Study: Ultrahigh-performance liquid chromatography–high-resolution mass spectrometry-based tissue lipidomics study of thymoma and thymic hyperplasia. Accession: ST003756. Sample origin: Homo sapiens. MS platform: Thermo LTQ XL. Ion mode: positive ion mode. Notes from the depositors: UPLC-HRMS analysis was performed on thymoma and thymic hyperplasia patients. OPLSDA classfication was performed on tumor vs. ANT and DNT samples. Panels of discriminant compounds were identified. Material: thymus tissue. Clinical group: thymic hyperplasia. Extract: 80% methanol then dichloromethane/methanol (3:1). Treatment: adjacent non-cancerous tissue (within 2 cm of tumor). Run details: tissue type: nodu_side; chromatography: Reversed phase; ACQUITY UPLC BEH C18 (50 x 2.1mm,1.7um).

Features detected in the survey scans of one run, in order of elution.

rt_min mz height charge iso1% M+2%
9.57 787.110 1.9e4 - - -
9.57 794.861 1.8e4 - - -
9.57 786.180 1.7e4 - - -
9.57 786.151 1.7e4 - - -
9.57 786.166 1.6e4 - - -
9.57 786.108 1.4e4 - - -
9.57 788.161 1.3e4 - - -
9.57 764.559 1.3e4 - - -
9.57 786.084 1.3e4 - - -
9.57 786.939 1.3e4 2 153 -
9.57 241.428 1.2e4 - - -
9.57 776.561 1.2e4 - - -
9.59 787.529 7.9e4 - - -
9.59 756.553 2.5e4 1 61 -
9.60 786.718 5.9e4 1 53 -
9.60 788.582 5.1e4 - - -
9.60 786.825 2.9e4 - - -
9.60 760.559 1.4e4 - - -
9.60 791.609 1.3e4 - - -
9.62 738.542 7.5e4 1 49 -
9.62 196.833 4.3e4 - - -
9.62 788.649 2.8e4 - - -
9.62 786.214 1.9e4 - - -
9.62 788.520 1.3e4 - - -
9.63 825.615 1.9e4 - - -
9.63 786.930 1.9e4 - - -
9.63 658.538 1.9e4 1 55 -
9.63 789.168 1.6e4 - - -
9.63 721.546 1.6e4 - - -
9.63 787.915 1.4e4 - - -
9.63 787.033 1.3e4 - - -
9.64 809.649 1.2e5 1 50 -
9.66 273.493 2.5e4 - - -
9.67 627.499 1.6e4 - - -
9.69 540.533 6.5e4 1 39 -
9.69 196.836 3.6e4 - - -
9.69 786.696 2.9e4 - - -
9.69 660.554 2.2e4 - - -
9.69 172.685 1.3e4 - - -
9.69 812.544 1.3e4 - - -
9.70 750.601 4.7e4 - - -
9.72 728.602 6.5e4 1 33 -
9.72 811.655 1.6e4 - - -
9.72 718.508 1.3e4 - - -
9.73 787.683 1.9e4 - - -
9.73 577.486 1.8e4 - - -
9.73 172.797 1.3e4 - - -
9.75 769.535 5.6e4 - - -
9.75 170.792 4.4e4 - - -
9.75 768.617 3.8e4 1 41 24
9.75 768.479 3.8e4 1 58 -
9.75 751.604 2.4e4 - - -
9.75 768.720 1.5e4 - - -
9.75 768.746 1.4e4 - - -
9.76 768.608 5.0e4 1 32 19
9.76 768.654 3.8e4 1 52 -
9.76 768.456 3.3e4 1 50 -
9.76 196.834 3.1e4 - - -
9.76 768.445 3.0e4 1 51 -
9.76 627.506 2.5e4 - - -
9.76 769.493 1.9e4 - - -
9.76 628.518 1.7e4 - - -
9.76 768.300 1.3e4 2 113 -
9.78 820.618 1.3e5 1 45 -
9.78 192.141 2.9e4 - - -
9.78 787.554 2.3e4 - - -
9.78 769.474 1.7e4 - - -
9.79 769.585 6.3e4 1 34 -
9.79 758.606 1.6e4 1 48 -
9.79 769.419 1.3e4 - - -
9.81 170.681 9.9e4 - - -
9.81 627.520 2.0e4 - - -
9.81 170.903 1.4e4 - - -
9.81 791.535 1.2e4 - - -
9.82 768.498 4.6e4 - - -
9.82 768.626 4.2e4 1 48 -
9.82 768.683 2.8e4 1 37 -
9.82 768.419 2.7e4 1 52 -
9.82 768.356 1.4e4 3 145 -
9.82 768.784 1.2e4 - - -
9.82 680.478 1.1e4 - - -
9.84 170.792 8.6e4 - - -
9.84 768.463 3.1e4 - - -
9.84 769.609 2.5e4 - - -
9.84 768.673 2.3e4 1 55 -
9.84 627.488 1.8e4 - - -
9.84 629.511 1.4e4 - - -
9.84 429.196 1.2e4 - - -
9.84 890.650 1.2e4 - - -
9.85 768.633 4.5e4 1 46 -
9.85 768.488 3.9e4 - - -
9.85 768.469 3.6e4 - - -
9.85 192.391 1.3e4 - - -
9.85 577.500 1.3e4 - - -
9.87 772.563 2.9e4 - - -
9.87 273.493 2.1e4 - - -
9.88 786.638 5.1e4 - - -
9.88 196.837 3.0e4 - - -
9.88 786.553 2.5e4 - - -
9.88 768.381 1.8e4 3 77 -
9.88 884.519 1.6e4 1 49 -
9.88 429.189 1.2e4 - - -
9.90 768.594 1.3e5 1 48 -
9.90 882.604 5.9e4 1 44 16
9.90 744.525 2.0e4 - - -
9.90 770.527 1.9e4 - - -
9.90 198.721 1.8e4 - - -
9.90 604.512 1.1e4 - - -
9.91 776.615 3.2e4 1 53 -
9.91 889.648 2.9e4 - - -
9.91 790.531 2.3e4 - - -
9.91 769.497 2.1e4 - - -
9.91 592.566 1.5e4 - - -
9.91 768.351 1.2e4 - - -
9.93 808.582 7.5e4 1 49 -
9.93 530.322 1.6e4 1 31 -
9.94 768.509 4.8e4 - - -
9.94 628.504 2.1e4 - - -
9.96 591.564 5.8e4 - - -
9.96 888.644 5.1e4 - - -
9.96 826.629 4.0e4 1 55 19
9.99 635.618 7.3e4 1 39 8
10.00 627.516 1.4e4 - - -
10.02 768.631 1.8e4 - - -
10.02 790.537 1.6e4 - - -
10.04 862.629 7.0e4 1 50 -
10.04 780.632 1.3e4 - - -
10.04 713.234 1.3e4 1 59 -
10.08 111.091 2.0e4 - - -
10.08 908.619 1.4e4 1 49 -
10.10 772.575 3.4e4 - - -
10.10 712.233 2.3e4 - - -
10.10 198.719 1.6e4 - - -
10.10 835.665 1.5e4 - - -
10.11 813.657 5.8e4 - - -
10.11 813.580 4.5e4 - - -
10.11 812.490 3.2e4 - - -
10.11 834.594 2.7e4 - - -
10.13 812.713 4.2e4 - - -
10.13 196.842 2.8e4 - - -
10.13 812.832 2.1e4 1 56 -
10.13 812.407 2.1e4 3 177 -
10.13 812.437 2.0e4 2 50 -
10.13 616.576 1.9e4 - - -
10.13 552.533 1.8e4 - - -
10.14 812.666 6.1e4 - - -
10.14 812.527 4.5e4 - - -
10.14 813.558 3.6e4 - - -
10.14 812.304 1.4e4 2 119 -
10.16 813.582 9.3e4 - - -
10.16 812.539 7.3e4 1 44 -
10.16 812.506 3.9e4 1 54 -
10.16 813.738 2.1e4 - - -
10.16 812.403 1.6e4 3 233 -
10.16 770.586 1.4e4 - - -
10.17 198.721 2.1e4 - - -
10.17 812.391 1.7e4 1 55 -
10.17 812.349 1.7e4 2 85 -
10.17 203.282 1.4e4 - - -
10.17 813.501 1.2e4 - - -
10.17 928.580 1.2e4 - - -
10.19 813.645 9.5e4 - - -
10.19 813.676 3.9e4 - - -
10.19 841.637 2.9e4 - - -
10.19 814.664 1.9e4 - - -
10.19 812.871 1.2e4 2 66 -
10.19 812.977 1.2e4 2 150 -
10.19 812.960 1.1e4 3 75 -
10.19 812.343 1.1e4 - - -
10.20 203.156 3.8e4 - - -
10.20 744.522 3.1e4 - - -
10.20 196.841 3.0e4 - - -
10.20 914.659 2.8e4 1 55 21
10.20 814.584 2.7e4 - - -
10.20 790.602 2.0e4 - - -
10.20 813.730 1.9e4 - - -
10.20 203.407 1.8e4 - - -
10.20 751.592 1.5e4 - - -
10.20 605.524 1.5e4 1 52 -
10.20 812.950 1.4e4 2 60 -
10.20 812.315 1.3e4 2 123 -
10.20 198.714 1.2e4 - - -
10.20 812.149 1.2e4 1 65 -
10.22 813.755 1.5e4 - - -
10.22 848.649 1.4e4 - - -
10.23 812.464 2.8e4 3 77 -
10.23 812.426 2.5e4 3 121 -
10.23 813.536 2.2e4 - - -
10.23 603.494 1.4e4 - - -
10.25 196.839 3.5e4 - - -
10.25 812.445 2.8e4 3 93 -
10.25 814.597 2.6e4 - - -
10.25 813.712 2.4e4 - - -
10.25 835.599 1.6e4 - - -
10.25 812.411 1.5e4 3 196 -
10.25 813.466 1.5e4 3 75 -
10.25 812.910 1.1e4 1 75 -
10.26 785.652 2.9e4 - - -
10.26 813.524 2.3e4 - - -
10.26 777.608 2.1e4 - - -
